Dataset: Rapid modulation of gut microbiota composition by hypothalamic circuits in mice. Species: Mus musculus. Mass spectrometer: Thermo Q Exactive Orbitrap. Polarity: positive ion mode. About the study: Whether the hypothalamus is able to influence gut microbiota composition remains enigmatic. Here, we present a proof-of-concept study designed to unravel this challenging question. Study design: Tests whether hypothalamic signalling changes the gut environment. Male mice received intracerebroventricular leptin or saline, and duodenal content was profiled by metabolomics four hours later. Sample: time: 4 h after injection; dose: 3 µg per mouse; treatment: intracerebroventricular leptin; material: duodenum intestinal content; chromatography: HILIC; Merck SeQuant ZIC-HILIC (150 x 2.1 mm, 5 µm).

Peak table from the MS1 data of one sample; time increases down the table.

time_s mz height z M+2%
1543 104.0705 3.6e5 - -
1546 141.1134 4.0e5 - -
1546 201.9908 8.7e4 - -
1549 96.0574 5.4e4 - -
1552 82.0481 7.1e5 - -
1552 94.0525 4.4e5 - -
1552 76.0393 3.7e5 - -
1552 83.0802 1.6e5 - -
1559 90.0549 1.5e6 - -
1562 130.1590 8.9e5 - -
1562 116.0705 8.7e5 - -
1562 79.0291 5.5e5 - -
1562 141.1134 3.9e5 - -
1562 104.0705 3.9e5 - -
1562 67.0418 3.7e5 - -
1562 82.0526 6.9e4 - -
1562 293.8955 5.6e4 - -
1562 158.9219 2.8e4 - -
1565 108.0681 4.6e5 - -
1565 81.0478 1.1e5 - -
1565 114.0620 6.0e4 - -
1565 83.0675 4.4e4 - -
1565 441.3398 2.9e4 - -
1568 83.0401 1.7e5 - -
1575 130.1590 7.9e5 - -
1578 74.0964 1.6e6 - -
1578 88.0756 6.5e5 - -
1578 79.9897 5.1e5 - -
1578 84.0573 5.1e5 - -
1578 180.9896 9.1e4 - -
1578 250.9026 7.6e4 - -
1578 114.0625 6.6e4 - -
1578 377.3238 5.2e4 - -
1578 257.9335 4.0e4 - -
1588 81.0258 4.3e4 - -
1591 107.9667 1.4e6 - -
1591 192.9443 3.6e5 - -
1591 83.0402 1.9e5 - -
1591 348.0698 4.8e4 - -
1591 232.9884 3.7e4 - -
